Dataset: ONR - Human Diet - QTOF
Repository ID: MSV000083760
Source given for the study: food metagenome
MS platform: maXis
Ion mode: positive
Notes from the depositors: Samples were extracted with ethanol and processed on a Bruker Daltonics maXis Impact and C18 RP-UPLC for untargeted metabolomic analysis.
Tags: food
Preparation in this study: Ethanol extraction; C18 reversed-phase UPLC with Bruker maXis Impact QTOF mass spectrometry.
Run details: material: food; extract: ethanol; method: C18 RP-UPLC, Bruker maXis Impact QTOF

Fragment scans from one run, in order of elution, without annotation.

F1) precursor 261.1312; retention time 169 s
82.9826 (5) | 86.9781 (5) | 98.9752 (8) | 112.9928 (9) | 131.0019 (71) | 135.0011 (6) | 145.0293 (7) | 149.0116 (33) | 166.9776 (5) | 167.0210 (10) | 168.9742 (6) | 223.0534 (5) | 261.1316 (100)

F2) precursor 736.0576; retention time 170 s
115.0376 (12) | 131.0013 (24) | 149.0125 (10) | 377.0147 (7) | 602.0153 (7) | 622.0286 (30) | 623.0406 (8) | 624.0230 (3) | 641.0178 (4) | 644.0084 (100) | 645.0129 (21)

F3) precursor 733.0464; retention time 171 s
115.0376 (11) | 131.0016 (29) | 149.0113 (23) | 377.0157 (11) | 537.0871 (5) | 622.0306 (53) | 623.0372 (9) | 644.0078 (100) | 645.0077 (13)

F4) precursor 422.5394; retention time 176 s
112.9919 (19) | 131.0016 (100) | 149.0133 (47) | 167.0231 (11) | 365.1054 (10) | 391.9755 (12) | 393.9726 (9) | 415.9727 (11)

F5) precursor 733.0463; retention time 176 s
115.0363 (7) | 131.0017 (13) | 149.0105 (6) | 223.0491 (5) | 377.0144 (11) | 602.0266 (5) | 622.0320 (36) | 644.0104 (100) | 645.0164 (12)

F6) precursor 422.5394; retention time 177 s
98.9782 (24) | 112.9916 (41) | 131.0011 (100) | 149.0092 (29) | 167.0213 (13) | 329.9576 (12) | 365.1090 (17)

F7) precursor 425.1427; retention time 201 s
86.9775 (3) | 98.9756 (2) | 131.0014 (9) | 149.0144 (4) | 200.9921 (3) | 219.0015 (3) | 237.0047 (3) | 243.0873 (2) | 293.0983 (2) | 337.0431 (2) | 381.0472 (6) | 413.9862 (3) | 425.1429 (100)

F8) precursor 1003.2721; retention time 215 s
331.0820 (100) | 332.0866 (20) | 333.0868 (3) | 493.1341 (54) | 494.1375 (13) | 495.1380 (2) | 496.1435 (1) | 515.1152 (2) | 533.1251 (1)

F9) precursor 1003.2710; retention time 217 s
331.0815 (100) | 332.0860 (18) | 333.0900 (2) | 489.2313 (2) | 493.1338 (54) | 494.1370 (14) | 495.1377 (3) | 515.1153 (3)

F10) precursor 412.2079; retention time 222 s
84.0872 (5) | 86.0974 (11) | 177.0527 (5) | 181.0467 (5) | 184.0746 (100) | 185.0711 (6) | 216.1209 (9) | 217.1555 (7) | 229.1463 (5) | 331.0769 (8) | 410.1827 (5) | 412.2063 (5)

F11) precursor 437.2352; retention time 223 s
249.0457 (2) | 287.0562 (4) | 301.0688 (2) | 302.0799 (5) | 303.0519 (14) | 304.0508 (2) | 331.0829 (3) | 437.2358 (100)

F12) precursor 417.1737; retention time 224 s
81.0709 (4) | 93.0674 (4) | 123.0430 (4) | 123.1156 (7) | 124.0765 (5) | 127.0402 (13) | 139.0417 (6) | 145.0496 (12) | 151.0389 (24) | 159.0651 (4) | 163.0403 (10) | 169.0483 (6) | 191.0362 (6) | 202.1060 (18) | 203.1155 (4) | 204.1125 (5) | 216.1237 (6) | 255.0655 (100) | 256.0663 (18) | 265.0671 (9) | 285.0792 (8) | 287.0569 (24) | 331.0807 (5) | 415.2387 (4) | 417.1721 (12)

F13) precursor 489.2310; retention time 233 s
147.0421 (2) | 163.0388 (8) | 167.0695 (2) | 173.0540 (2) | 181.0495 (3) | 275.0791 (2) | 287.0553 (3) | 331.0819 (48) | 332.0927 (2) | 333.0825 (6) | 335.0947 (10) | 336.1027 (2) | 355.0826 (12) | 355.1704 (2) | 356.0862 (2) | 487.2143 (100) | 489.2301 (41)

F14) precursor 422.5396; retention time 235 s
93.0722 (15) | 112.9902 (22) | 131.0014 (84) | 149.0126 (41) | 150.0197 (13) | 151.0061 (43) | 155.0006 (13) | 157.0238 (55) | 158.9961 (15) | 169.0171 (100) | 177.0930 (13) | 181.0489 (16) | 187.0288 (60) | 205.0388 (23) | 311.0707 (13) | 346.0485 (14) | 355.1753 (39)

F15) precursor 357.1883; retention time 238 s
131.0015 (81) | 149.0119 (40) | 151.0076 (20) | 163.0397 (5) | 167.0226 (8) | 169.0161 (15) | 187.0281 (9) | 203.0538 (11) | 205.0370 (11) | 243.0561 (36) | 261.0637 (20) | 291.0365 (5) | 331.0863 (7) | 355.1732 (44) | 357.1880 (100)

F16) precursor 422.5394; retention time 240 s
98.9765 (16) | 112.9916 (21) | 113.9941 (15) | 131.0017 (100) | 132.0038 (16) | 137.0583 (20) | 149.0164 (31) | 167.0211 (15) | 170.9933 (17) | 184.0723 (49) | 262.1045 (16) | 311.0672 (15) | 331.9492 (20) | 365.1008 (22) | 420.1921 (43)

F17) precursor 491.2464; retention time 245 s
137.0618 (1) | 139.0386 (1) | 163.0385 (1) | 163.0757 (1) | 167.0307 (1) | 167.0707 (5) | 168.0723 (1) | 181.0510 (1) | 245.1065 (1) | 254.1109 (1) | 261.0223 (1) | 275.0733 (1) | 331.0804 (10) | 332.0865 (1) | 333.0599 (1) | 335.0994 (1) | 356.1399 (1) | 357.1883 (1) | 359.2035 (4) | 488.2190 (8) | 489.2285 (22) | 491.2462 (100)

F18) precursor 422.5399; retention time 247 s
98.9750 (10) | 112.9903 (12) | 131.0022 (87) | 147.0429 (10) | 149.0124 (45) | 185.0418 (100) | 206.0914 (11) | 219.0163 (19) | 221.0773 (13) | 261.0728 (28) | 290.9259 (12) | 311.0713 (26)

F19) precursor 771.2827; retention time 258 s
163.0379 (1) | 167.0701 (2) | 168.0754 (1) | 169.0761 (1) | 181.0492 (1) | 185.0480 (1) | 189.0509 (1) | 212.1070 (1) | 313.0718 (1) | 359.1433 (1) | 365.1191 (1) | 369.1281 (1) | 379.1357 (4) | 395.1333 (3) | 398.1383 (1) | 399.1390 (1) | 411.1456 (1) | 412.1479 (1) | 483.1223 (1) | 579.2228 (1) | 591.2237 (1) | 594.2040 (1) | 608.2233 (4) | 609.2317 (18) | 610.2357 (8) | 611.2374 (1) | 625.2011 (1) | 662.2195 (1) | 741.2811 (2) | 754.2757 (1) | 769.3090 (1) | 771.2834 (100)

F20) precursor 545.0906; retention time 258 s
167.0694 (6) | 181.0497 (16) | 199.0217 (6) | 199.0728 (7) | 201.0077 (6) | 219.0157 (10) | 347.0796 (11) | 369.0571 (100) | 370.0665 (18) | 542.3267 (6) | 543.2078 (5) | 545.0925 (9)

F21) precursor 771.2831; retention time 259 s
167.0702 (6) | 168.0764 (2) | 233.0790 (2) | 301.0777 (2) | 365.1079 (2) | 379.1363 (5) | 395.1388 (4) | 397.1302 (2) | 608.2230 (5) | 609.2325 (22) | 610.2286 (10) | 611.2303 (3) | 741.2693 (2) | 771.2845 (100)

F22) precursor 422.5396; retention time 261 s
98.9744 (12) | 112.9924 (26) | 131.0025 (100) | 149.0112 (71) | 153.0170 (43) | 153.1283 (23) | 170.9968 (10) | 179.0679 (13) | 185.0371 (10) | 203.0519 (11) | 208.0394 (25) | 254.0476 (23) | 257.0337 (10) | 273.0435 (24) | 288.0616 (13) | 365.1100 (19) | 415.9765 (11)

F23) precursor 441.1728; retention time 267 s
109.1038 (3) | 130.9994 (2) | 185.0470 (2) | 193.1186 (9) | 194.1221 (2) | 203.0523 (3) | 245.0614 (9) | 271.0400 (2) | 289.0551 (22) | 333.0814 (4) | 337.1586 (2) | 355.1748 (22) | 356.1776 (4) | 357.1789 (2) | 397.1838 (84) | 398.1881 (17) | 399.1880 (4) | 401.2131 (2) | 439.2288 (5) | 441.1726 (100)

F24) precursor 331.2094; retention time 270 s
121.1033 (4) | 131.0004 (4) | 167.0747 (9) | 169.0154 (4) | 201.0076 (3) | 226.0280 (3) | 329.1934 (19) | 331.2102 (100)

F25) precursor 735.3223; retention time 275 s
131.0006 (7) | 149.0112 (6) | 161.0638 (7) | 167.0702 (100) | 168.0715 (4) | 177.0545 (4) | 181.0476 (11) | 193.0863 (9) | 205.0880 (4) | 211.0968 (18) | 311.0755 (9) | 333.0637 (4) | 355.0462 (8) | 356.0480 (4) | 365.1061 (4) | 385.0524 (4) | 401.0866 (6) | 622.0292 (19) | 644.0077 (24) | 645.0056 (6)

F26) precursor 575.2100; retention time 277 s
98.9751 (2) | 161.0609 (2) | 167.0699 (5) | 184.0713 (5) | 219.0604 (6) | 293.0700 (2) | 365.1209 (100) | 366.1237 (17) | 367.1243 (4) | 395.1051 (2) | 413.1168 (2) | 429.1461 (2) | 572.2725 (2) | 572.3544 (2) | 575.2101 (92)

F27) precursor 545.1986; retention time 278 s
189.0538 (3) | 209.0669 (1) | 237.0460 (1) | 329.0940 (1) | 335.1102 (67) | 336.1140 (10) | 337.1155 (2) | 365.1194 (5) | 365.2629 (1) | 366.1253 (2) | 382.0616 (1) | 494.0053 (1) | 543.3083 (2) | 545.1986 (100)

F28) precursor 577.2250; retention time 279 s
137.0615 (10) | 145.0492 (5) | 147.0454 (5) | 159.0636 (15) | 181.0479 (5) | 216.1238 (34) | 217.1265 (5) | 220.0733 (5) | 360.1587 (6) | 365.1239 (7) | 366.1335 (28) | 367.1462 (7) | 574.2747 (9) | 575.2193 (10) | 577.2279 (100)

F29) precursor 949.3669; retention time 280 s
167.0715 (5) | 168.0739 (2) | 185.0481 (1) | 211.0974 (2) | 365.1029 (1) | 402.1426 (2) | 471.2225 (1) | 575.2007 (2) | 589.2380 (1) | 605.2335 (1) | 644.0128 (3) | 787.3088 (2) | 788.3232 (3) | 789.3226 (1) | 949.3687 (100)

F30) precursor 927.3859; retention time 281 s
149.0602 (2) | 167.0705 (100) | 168.0735 (13) | 181.0860 (4) | 193.0858 (14) | 194.0871 (3) | 207.1043 (2) | 211.0967 (61) | 212.0992 (9) | 213.1044 (2) | 223.0972 (3) | 235.0939 (2) | 295.1174 (2) | 303.1212 (2) | 321.1355 (2) | 409.1860 (2)
